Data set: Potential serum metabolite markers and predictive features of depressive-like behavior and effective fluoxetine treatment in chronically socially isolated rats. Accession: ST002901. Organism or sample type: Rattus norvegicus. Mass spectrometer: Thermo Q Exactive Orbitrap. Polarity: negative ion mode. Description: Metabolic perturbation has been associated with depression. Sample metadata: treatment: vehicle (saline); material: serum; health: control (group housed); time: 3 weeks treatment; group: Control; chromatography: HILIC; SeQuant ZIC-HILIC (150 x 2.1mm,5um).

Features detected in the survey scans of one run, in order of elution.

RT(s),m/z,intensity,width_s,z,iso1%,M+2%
176,556.2987,6.3e4,23,-,-,-
176,68.2532,6.2e4,16,-,-,-
176,293.0775,6.2e4,16,-,-,-
176,149.0618,6.1e4,13,-,-,-
176,246.9917,6.0e4,16,-,-,-
176,231.0623,4.1e4,13,-,-,-
176,79.9565,3.8e4,19,-,-,-
176,174.0417,2.5e4,16,-,-,-
176,120.0467,2.5e4,19,-,-,-
176,170.0467,2.5e4,23,-,-,-
179,484.0012,3.3e5,13,-,-,-
179,187.0256,2.2e5,13,-,-,-
179,279.0597,2.0e5,19,1,13,-
179,162.0571,1.9e5,13,-,-,-
179,132.8690,1.7e5,39,-,-,-
179,179.0028,1.6e5,13,-,-,-
179,467.0221,1.6e5,13,-,-,-
179,227.9611,1.4e5,16,-,-,-
179,129.0337,1.1e5,13,-,-,-
179,489.1182,9.1e4,13,-,-,-
179,128.0432,8.1e4,13,-,-,-
179,424.0319,7.1e4,13,-,-,-
179,271.0495,6.8e4,13,-,-,-
179,218.0675,6.3e4,23,-,-,-
179,188.0572,6.2e4,16,-,-,-
179,191.0317,6.0e4,19,-,-,-
179,263.0915,5.8e4,13,-,-,-
179,136.8642,4.4e4,39,-,-,-
179,128.0755,4.2e4,19,-,-,-
179,231.0877,3.4e4,26,-,-,-
179,232.0829,2.6e4,23,-,-,-
179,305.1238,2.6e4,29,-,-,-
179,333.1189,2.4e4,32,-,-,-
179,487.2364,2.4e4,16,-,-,-
179,265.0752,2.3e4,13,-,-,-
179,128.0520,2.3e4,13,-,-,-
179,234.0445,1.9e4,13,-,-,-
179,128.0209,1.9e4,13,-,-,-
179,362.1641,1.7e4,29,-,-,-
179,118.0172,1.6e4,56,-,-,-
182,164.0131,2.1e5,19,-,-,-
182,128.0316,1.8e5,19,-,-,-
182,190.0729,1.5e5,13,-,-,-
182,162.0406,1.5e5,13,-,-,-
182,128.0327,1.4e5,13,-,-,-
182,363.1660,1.3e5,16,-,-,-
182,258.0080,1.1e5,16,-,-,-
182,327.1082,1.1e5,13,-,-,-
182,136.9925,9.4e4,23,-,-,-
182,237.0442,9.4e4,16,-,-,-
182,166.0099,6.9e4,23,-,-,-
182,278.0993,5.1e4,13,-,-,-
182,373.1502,4.6e4,10,-,-,-
182,364.9970,4.1e4,16,-,-,-
182,213.0136,3.6e4,16,-,-,-
182,286.9800,3.6e4,13,-,-,-
182,143.0361,3.3e4,26,-,-,-
182,246.0982,2.8e4,13,-,-,-
182,125.0255,2.6e4,13,-,-,-
182,225.0620,2.6e4,42,-,-,-
182,250.0755,2.4e4,10,-,-,-
182,181.0185,2.3e4,29,-,-,-
182,163.0499,2.2e4,16,-,-,-
182,117.9301,1.9e4,29,-,-,-
182,118.0523,1.5e4,16,-,-,-
186,197.0131,2.3e5,16,-,-,-
186,173.0099,2.3e5,16,-,-,-
186,201.0887,2.2e5,19,-,-,-
186,240.0338,7.8e4,16,-,-,-
186,228.9848,5.5e4,13,-,-,-
186,194.0134,5.0e4,13,-,-,-
186,111.0102,4.1e4,16,-,-,-
186,331.0127,3.8e4,19,-,-,-
186,185.9945,2.8e4,23,-,-,-
186,101.9348,2.7e4,36,-,-,-
186,362.0011,2.5e4,16,-,-,-
186,235.0827,2.5e4,13,-,-,-
186,94.0055,1.7e4,52,-,-,-
189,414.0960,4.6e5,16,1,21,35
189,230.0130,1.5e5,13,-,-,-
189,115.9220,1.1e5,26,-,-,-
189,486.0166,9.5e4,13,-,-,-
189,248.0776,7.6e4,16,-,-,-
189,155.0128,7.1e4,19,-,-,-
189,477.0915,2.2e4,13,-,-,-
189,257.0127,2.0e4,13,-,-,-
192,120.0396,4.1e5,23,-,-,-
192,133.9930,1.5e5,16,-,-,-
192,110.9594,1.4e5,16,-,-,-
192,146.0470,1.3e5,16,-,-,-
192,228.0341,1.1e5,16,-,-,-
192,239.0775,7.9e4,13,-,-,-
192,266.9943,6.7e4,19,-,-,-
192,513.0140,5.9e4,13,-,-,-
192,199.8056,5.1e4,19,-,-,-
192,160.8431,4.8e4,16,-,-,-
192,165.0565,4.1e4,16,-,-,-
192,261.0878,3.5e4,13,-,-,-
192,431.2108,3.1e4,23,-,-,-
192,246.0667,2.2e4,16,-,-,-
